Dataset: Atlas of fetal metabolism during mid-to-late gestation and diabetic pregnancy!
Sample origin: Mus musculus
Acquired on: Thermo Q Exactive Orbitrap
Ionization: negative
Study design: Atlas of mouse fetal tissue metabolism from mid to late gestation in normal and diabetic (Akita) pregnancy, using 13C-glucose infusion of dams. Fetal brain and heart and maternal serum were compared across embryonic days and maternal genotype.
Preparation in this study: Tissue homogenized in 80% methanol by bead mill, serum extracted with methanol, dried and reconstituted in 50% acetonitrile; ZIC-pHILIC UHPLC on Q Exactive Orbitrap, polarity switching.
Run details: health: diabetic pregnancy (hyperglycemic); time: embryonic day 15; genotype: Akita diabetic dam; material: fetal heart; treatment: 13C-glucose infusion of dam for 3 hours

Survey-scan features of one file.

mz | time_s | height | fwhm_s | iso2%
156.0110 | 1600 | 1.1e4 | 57 | -
182.9439 | 1604 | 2.4e4 | 29 | -
109.0393 | 1604 | 1.3e4 | 85 | -
182.8967 | 1607 | 5.2e4 | 22 | -
106.0396 | 1607 | 4.4e4 | 14 | -
165.9963 | 1607 | 1.4e4 | 46 | -
182.9302 | 1611 | 4.7e4 | 18 | -
182.9794 | 1618 | 3.4e4 | 28 | -
184.9767 | 1618 | 9.6e3 | 18 | -
221.0810 | 1621 | 1.2e4 | 232 | -
94.9915 | 1628 | 2.4e4 | 38 | -
182.9267 | 1628 | 1.6e4 | 28 | -
258.1130 | 1628 | 9.4e3 | 35 | -
166.0457 | 1632 | 2.9e4 | 187 | -
182.9990 | 1636 | 1.7e4 | 24 | -
184.9863 | 1639 | 3.5e4 | 28 | -
167.0525 | 1639 | 2.3e4 | 49 | -
159.9717 | 1639 | 9.3e3 | 25 | -
166.0760 | 1642 | 3.5e4 | 31 | -
166.0647 | 1642 | 2.0e4 | 21 | -
409.9788 | 1646 | 9.6e3 | 35 | -
